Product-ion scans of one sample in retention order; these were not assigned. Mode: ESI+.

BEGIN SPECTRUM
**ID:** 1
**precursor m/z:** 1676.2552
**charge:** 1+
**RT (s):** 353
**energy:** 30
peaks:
"86.096","13"
"125.000","7"
"184.073","100"
"185.077","5"
"838.632","9"
"839.635","9"
END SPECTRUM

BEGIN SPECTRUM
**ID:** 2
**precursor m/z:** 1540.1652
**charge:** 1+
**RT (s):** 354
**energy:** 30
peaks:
"86.097","8"
"125.000","4"
"184.073","100"
"304.204","4"
"629.551","17"
"838.633","30"
END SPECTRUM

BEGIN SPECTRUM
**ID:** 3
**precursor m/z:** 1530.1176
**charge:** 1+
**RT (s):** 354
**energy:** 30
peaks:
"81.070","24"
"91.054","21"
"93.070","26"
"95.086","30"
"184.073","100"
"361.273","78"
"387.290","63"
"389.305","44"
"392.294","69"
"637.558","27"
END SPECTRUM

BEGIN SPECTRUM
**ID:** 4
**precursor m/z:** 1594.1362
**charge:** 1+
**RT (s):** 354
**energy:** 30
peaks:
"81.070","15"
"91.054","16"
"105.070","13"
"184.074","59"
"304.222","27"
"361.274","100"
"362.277","29"
"392.293","61"
"657.572","25"
"658.578","24"
END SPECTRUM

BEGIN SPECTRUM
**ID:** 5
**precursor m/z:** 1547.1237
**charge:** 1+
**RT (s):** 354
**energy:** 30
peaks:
"81.070","17"
"91.054","14"
"93.070","13"
"95.085","13"
"184.073","36"
"304.198","14"
"361.273","32"
"392.293","17"
"653.550","100"
"654.555","93"
END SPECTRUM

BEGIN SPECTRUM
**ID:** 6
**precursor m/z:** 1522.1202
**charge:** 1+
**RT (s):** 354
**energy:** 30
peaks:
"81.070","10"
"91.054","5"
"93.070","8"
"95.086","11"
"109.101","5"
"121.102","6"
"184.073","26"
"361.274","29"
"392.292","15"
"629.550","100"
END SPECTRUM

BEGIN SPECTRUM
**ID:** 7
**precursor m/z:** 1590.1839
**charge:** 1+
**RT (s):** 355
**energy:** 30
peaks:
"86.096","8"
"125.000","5"
"184.073","100"
"838.632","21"
END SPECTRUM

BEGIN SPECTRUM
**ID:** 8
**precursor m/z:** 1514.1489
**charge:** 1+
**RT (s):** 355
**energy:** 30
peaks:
"86.096","8"
"125.000","4"
"184.073","100"
"762.601","19"
END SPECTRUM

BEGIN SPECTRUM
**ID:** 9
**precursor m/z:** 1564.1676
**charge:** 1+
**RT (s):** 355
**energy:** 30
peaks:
"86.096","9"
"125.000","5"
"184.073","100"
"812.616","23"
END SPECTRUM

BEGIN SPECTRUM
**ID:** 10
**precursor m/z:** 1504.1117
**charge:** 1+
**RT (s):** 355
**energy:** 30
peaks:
"81.070","14"
"91.054","12"
"93.070","11"
"95.086","14"
"119.086","11"
"294.316","15"
"361.274","100"
"392.292","55"
"611.539","18"
"752.558","11"
END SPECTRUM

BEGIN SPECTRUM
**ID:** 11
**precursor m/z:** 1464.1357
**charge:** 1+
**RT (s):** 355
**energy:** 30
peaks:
"86.096","7"
"125.000","4"
"184.073","100"
"762.601","24"
END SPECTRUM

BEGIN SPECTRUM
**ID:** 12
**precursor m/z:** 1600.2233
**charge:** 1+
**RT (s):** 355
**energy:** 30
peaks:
"86.096","11"
"125.000","6"
"184.073","100"
"762.601","8"
"838.632","10"
"1600.221","6"
END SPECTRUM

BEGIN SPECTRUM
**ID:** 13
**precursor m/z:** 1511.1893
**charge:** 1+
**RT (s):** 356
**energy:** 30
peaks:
"86.097","7"
"125.000","3"
"184.073","100"
"759.638","9"
END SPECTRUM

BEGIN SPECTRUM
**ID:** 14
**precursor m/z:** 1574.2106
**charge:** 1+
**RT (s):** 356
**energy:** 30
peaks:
"86.096","11"
"125.000","5"
"184.073","100"
"762.600","11"
"812.615","9"
"1574.198","7"
END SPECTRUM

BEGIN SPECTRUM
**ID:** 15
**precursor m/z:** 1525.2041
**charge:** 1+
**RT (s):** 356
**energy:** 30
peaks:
"86.096","11"
"125.000","6"
"184.073","100"
"185.077","7"
"762.600","12"
"763.603","12"
"1525.197","10"
END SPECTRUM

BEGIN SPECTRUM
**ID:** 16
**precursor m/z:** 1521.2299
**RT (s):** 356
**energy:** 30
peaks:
"86.096","9"
"125.000","5"
"184.073","100"
"759.636","6"
"762.602","8"
"1521.213","4"
END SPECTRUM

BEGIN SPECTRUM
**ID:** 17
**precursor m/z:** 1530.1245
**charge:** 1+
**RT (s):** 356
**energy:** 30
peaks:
"79.054","20"
"81.070","24"
"91.054","21"
"93.070","20"
"95.086","22"
"184.073","19"
"294.316","19"
"361.274","93"
"387.289","100"
"392.292","87"
END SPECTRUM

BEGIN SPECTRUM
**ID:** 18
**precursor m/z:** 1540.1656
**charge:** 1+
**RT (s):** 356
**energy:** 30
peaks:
"86.096","7"
"125.000","3"
"184.073","100"
"762.600","12"
"788.618","12"
END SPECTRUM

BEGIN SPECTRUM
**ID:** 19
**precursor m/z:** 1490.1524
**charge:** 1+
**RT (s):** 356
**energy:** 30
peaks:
"86.097","6"
"184.073","100"
"762.601","24"
END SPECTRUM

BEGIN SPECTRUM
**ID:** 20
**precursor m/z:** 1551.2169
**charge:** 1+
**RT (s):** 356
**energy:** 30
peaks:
"86.096","10"
"125.000","6"
"184.073","100"
"185.077","5"
"762.601","5"
"763.603","5"
"788.614","4"
"789.618","5"
"1551.212","7"
END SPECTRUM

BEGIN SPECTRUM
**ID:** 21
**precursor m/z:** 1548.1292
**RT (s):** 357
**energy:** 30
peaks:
"81.070","6"
"86.096","12"
"93.070","5"
"95.085","6"
"125.000","7"
"184.073","100"
"361.274","10"
"392.291","7"
"629.548","6"
"655.565","45"
END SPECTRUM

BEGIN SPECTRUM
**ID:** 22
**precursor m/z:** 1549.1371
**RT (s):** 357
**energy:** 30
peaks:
"81.070","10"
"86.096","10"
"93.070","8"
"95.086","10"
"184.073","100"
"185.077","10"
"361.274","11"
"392.292","8"
"655.565","38"
"656.569","33"
END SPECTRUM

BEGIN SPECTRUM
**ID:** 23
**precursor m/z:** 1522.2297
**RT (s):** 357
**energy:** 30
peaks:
"86.096","11"
"125.000","6"
"184.073","100"
"185.077","4"
"361.274","7"
"392.291","3"
"629.550","22"
"762.600","5"
"1522.232","3"
END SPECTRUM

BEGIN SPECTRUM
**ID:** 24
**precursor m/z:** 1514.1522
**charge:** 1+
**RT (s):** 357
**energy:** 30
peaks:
"86.096","8"
"125.000","4"
"184.073","100"
"762.600","22"
END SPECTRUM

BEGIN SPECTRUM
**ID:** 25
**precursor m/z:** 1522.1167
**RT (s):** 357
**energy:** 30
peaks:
"86.096","9"
"125.000","5"
"184.073","100"
"185.077","6"
"361.274","9"
"392.292","5"
"629.550","30"
"760.620","4"
"762.604","6"
"763.607","5"
END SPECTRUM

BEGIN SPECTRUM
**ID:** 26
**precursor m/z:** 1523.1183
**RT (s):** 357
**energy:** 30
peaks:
"86.097","11"
"125.000","5"
"184.073","100"
"185.077","10"
"361.275","12"
"392.292","7"
"629.549","23"
"630.552","21"
"762.598","5"
"763.606","7"
END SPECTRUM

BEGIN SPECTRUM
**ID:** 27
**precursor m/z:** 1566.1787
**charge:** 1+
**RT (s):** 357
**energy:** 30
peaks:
"86.097","7"
"125.000","3"
"184.073","100"
"788.616","15"
END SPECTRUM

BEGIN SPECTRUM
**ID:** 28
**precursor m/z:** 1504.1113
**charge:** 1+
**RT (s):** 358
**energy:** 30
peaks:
"79.054","9"
"81.070","9"
"91.054","9"
"95.085","12"
"119.086","9"
"294.316","11"
"361.274","100"
"392.292","55"
"611.541","15"
"752.560","10"
END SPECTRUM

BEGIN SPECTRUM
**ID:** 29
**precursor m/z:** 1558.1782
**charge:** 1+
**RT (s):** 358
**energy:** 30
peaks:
"86.097","10"
"125.000","4"
"184.073","100"
"762.600","11"
END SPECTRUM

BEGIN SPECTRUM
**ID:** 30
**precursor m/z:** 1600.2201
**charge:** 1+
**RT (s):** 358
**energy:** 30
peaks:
"86.096","11"
"125.000","6"
"184.073","100"
"762.597","6"
"788.615","4"
"838.630","6"
"1600.234","6"
END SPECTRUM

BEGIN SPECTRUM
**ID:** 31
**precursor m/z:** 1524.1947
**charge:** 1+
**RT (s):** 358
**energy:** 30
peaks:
"86.096","8"
"125.000","4"
"184.073","100"
"762.600","13"
"1524.193","4"
END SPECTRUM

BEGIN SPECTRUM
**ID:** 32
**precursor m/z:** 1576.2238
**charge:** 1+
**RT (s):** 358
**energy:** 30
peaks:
"86.096","11"
"125.000","6"
"184.073","100"
"788.617","20"
"1576.225","8"
END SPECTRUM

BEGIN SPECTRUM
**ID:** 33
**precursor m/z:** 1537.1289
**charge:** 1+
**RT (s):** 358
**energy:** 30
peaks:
"86.096","31"
"146.982","88"
"184.074","100"
"304.219","19"
"601.514","29"
"602.520","20"
"725.506","17"
"726.510","16"
"784.582","78"
"785.585","79"
END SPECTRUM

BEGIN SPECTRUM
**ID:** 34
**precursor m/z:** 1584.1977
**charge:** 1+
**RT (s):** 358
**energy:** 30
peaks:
"86.096","10"
"125.000","5"
"184.073","100"
"788.617","17"
"796.620","5"
END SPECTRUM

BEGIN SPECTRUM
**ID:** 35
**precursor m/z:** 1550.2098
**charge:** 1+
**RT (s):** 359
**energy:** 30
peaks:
"86.096","11"
"125.000","5"
"184.073","100"
"762.600","10"
"788.617","10"
"1550.207","9"
END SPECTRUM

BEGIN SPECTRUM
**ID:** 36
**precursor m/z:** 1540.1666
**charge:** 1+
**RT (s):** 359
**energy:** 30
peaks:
"86.096","8"
"125.000","4"
"184.073","100"
"762.601","7"
"788.616","22"
END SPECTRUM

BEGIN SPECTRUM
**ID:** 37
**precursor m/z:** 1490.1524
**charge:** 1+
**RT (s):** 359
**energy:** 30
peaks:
"86.096","7"
"125.000","4"
"184.073","100"
"762.601","20"
END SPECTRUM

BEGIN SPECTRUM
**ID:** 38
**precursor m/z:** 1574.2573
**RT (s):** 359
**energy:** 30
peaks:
"86.096","11"
"125.000","5"
"146.982","3"
"184.073","100"
"185.077","5"
"762.601","3"
"1574.241","4"
END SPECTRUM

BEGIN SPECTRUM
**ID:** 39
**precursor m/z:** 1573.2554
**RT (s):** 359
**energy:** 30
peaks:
"86.096","13"
"125.000","7"
"146.982","8"
"184.073","100"
"762.603","5"
"810.601","3"
"811.650","4"
"1573.243","5"
END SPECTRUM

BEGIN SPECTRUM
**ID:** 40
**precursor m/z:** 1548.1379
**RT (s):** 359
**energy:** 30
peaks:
"86.096","14"
"125.000","6"
"184.073","100"
"185.078","4"
"655.565","12"
"760.581","4"
"788.616","4"
END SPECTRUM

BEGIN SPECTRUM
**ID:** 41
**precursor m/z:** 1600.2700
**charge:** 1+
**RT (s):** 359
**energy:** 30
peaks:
"86.096","12"
"125.000","6"
"184.073","100"
"185.077","5"
"788.617","3"
END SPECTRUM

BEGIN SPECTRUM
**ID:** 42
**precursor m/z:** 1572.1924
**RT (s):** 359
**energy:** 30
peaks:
"86.097","45"
"146.982","100"
"184.073","70"
"601.517","23"
"627.533","31"
"725.510","19"
"751.530","21"
"784.581","55"
"810.599","55"
"1572.182","19"
END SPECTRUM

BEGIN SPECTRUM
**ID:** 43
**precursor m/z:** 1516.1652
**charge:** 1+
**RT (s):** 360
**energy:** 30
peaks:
"86.096","8"
"125.000","4"
"184.073","100"
"788.617","20"
END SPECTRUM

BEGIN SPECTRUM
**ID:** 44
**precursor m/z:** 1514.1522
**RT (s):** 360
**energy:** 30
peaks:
"86.096","8"
"125.000","5"
"184.073","100"
"304.213","4"
"762.600","26"
END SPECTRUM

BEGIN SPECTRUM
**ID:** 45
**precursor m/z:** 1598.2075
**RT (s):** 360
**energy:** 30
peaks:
"86.097","36"
"146.982","67"
"184.074","29"
"198.090","7"
"304.204","6"
"605.550","17"
"627.532","38"
"751.523","24"
"810.598","100"
"1598.206","16"
END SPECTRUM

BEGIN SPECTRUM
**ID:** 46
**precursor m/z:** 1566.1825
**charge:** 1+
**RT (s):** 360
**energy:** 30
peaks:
"86.097","8"
"125.000","3"
"184.073","100"
"788.614","19"
END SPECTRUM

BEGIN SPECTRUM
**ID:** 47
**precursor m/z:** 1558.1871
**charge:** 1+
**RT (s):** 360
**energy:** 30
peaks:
"86.096","10"
"125.000","5"
"184.073","100"
"762.601","11"
"788.619","4"
"796.623","4"
"1558.188","4"
END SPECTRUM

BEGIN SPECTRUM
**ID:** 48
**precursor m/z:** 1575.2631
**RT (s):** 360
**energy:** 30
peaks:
"86.096","16"
"125.000","7"
"184.073","100"
"185.077","11"
"1575.252","4"
END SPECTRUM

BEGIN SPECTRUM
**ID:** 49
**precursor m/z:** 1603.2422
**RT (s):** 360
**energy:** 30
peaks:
"86.096","11"
"125.000","5"
"184.073","100"
"185.077","8"
"788.618","5"
"789.618","6"
"814.632","6"
"815.634","5"
"1603.242","8"
END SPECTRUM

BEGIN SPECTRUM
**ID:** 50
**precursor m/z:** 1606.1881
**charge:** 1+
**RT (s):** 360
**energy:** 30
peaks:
"86.096","20"
"125.000","6"
"146.982","18"
"184.073","100"
"185.077","5"
"627.531","8"
"788.616","11"
"810.598","22"
END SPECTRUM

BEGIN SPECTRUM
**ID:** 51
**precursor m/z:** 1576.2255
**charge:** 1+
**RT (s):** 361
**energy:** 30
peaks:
"86.096","11"
"125.000","5"
"184.073","100"
"788.616","21"
"1576.226","8"
END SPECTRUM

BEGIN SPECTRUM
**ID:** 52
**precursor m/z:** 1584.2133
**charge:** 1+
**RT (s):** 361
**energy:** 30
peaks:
"86.096","10"
"125.000","6"
"184.073","100"
"185.077","6"
"788.616","8"
"789.620","7"
"796.621","4"
"797.624","4"
END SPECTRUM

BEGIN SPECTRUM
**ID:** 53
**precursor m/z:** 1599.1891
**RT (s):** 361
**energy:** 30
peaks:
"86.096","17"
"125.000","7"
"146.982","15"
"184.073","100"
"627.533","6"
"628.536","4"
"751.526","3"
"788.617","7"
"810.598","11"
"811.596","10"
END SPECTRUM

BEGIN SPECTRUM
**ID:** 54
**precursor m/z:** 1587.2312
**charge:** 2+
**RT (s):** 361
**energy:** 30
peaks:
"86.096","11"
"125.000","4"
"184.073","100"
"185.077","14"
"186.078","4"
"788.620","4"
"789.619","5"
"790.625","5"
"798.631","3"
"1587.243","15"
END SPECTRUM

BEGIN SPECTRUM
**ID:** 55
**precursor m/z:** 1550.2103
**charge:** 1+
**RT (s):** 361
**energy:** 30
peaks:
"86.096","12"
"125.000","6"
"184.073","100"
"762.601","6"
"788.615","7"
"1550.205","5"
END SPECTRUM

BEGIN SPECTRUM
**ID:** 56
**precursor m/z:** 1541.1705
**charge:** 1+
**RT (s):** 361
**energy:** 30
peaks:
"86.096","9"
"125.000","4"
"184.073","100"
"185.077","6"
"788.618","11"
"789.620","11"
END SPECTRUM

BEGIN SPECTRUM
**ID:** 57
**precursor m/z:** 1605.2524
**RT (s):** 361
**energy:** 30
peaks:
"86.096","14"
"125.000","7"
"184.073","100"
"185.077","18"
"186.078","6"
"789.620","5"
"790.622","5"
"815.635","5"
"816.637","5"
"1605.249","7"
END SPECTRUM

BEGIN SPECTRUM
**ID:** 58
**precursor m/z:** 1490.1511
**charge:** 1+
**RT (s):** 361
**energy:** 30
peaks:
"86.096","7"
"184.073","100"
"304.220","5"
"788.615","24"
END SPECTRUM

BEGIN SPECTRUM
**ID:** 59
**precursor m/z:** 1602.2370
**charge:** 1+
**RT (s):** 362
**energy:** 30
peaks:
"86.096","12"
"125.000","6"
"184.073","100"
"788.616","8"
"814.631","7"
"1602.241","5"
END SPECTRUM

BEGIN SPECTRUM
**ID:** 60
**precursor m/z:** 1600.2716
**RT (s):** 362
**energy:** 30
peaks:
"86.096","14"
"125.000","5"
"146.982","10"
"184.073","100"
"185.077","6"
"788.616","5"
"810.596","4"
"811.596","7"
"812.607","4"
"1600.254","5"
END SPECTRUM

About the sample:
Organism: Homo sapiens
Instrument: Thermo Q Exactive HF hybrid Orbitrap
Run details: genotype: HADHA mutant; method: reversed phase C18, positive mode; treatment: fatty acid supplementation; material: iPSC-derived cardiomyocytes; mass range: highmz; time: 12 days
Study: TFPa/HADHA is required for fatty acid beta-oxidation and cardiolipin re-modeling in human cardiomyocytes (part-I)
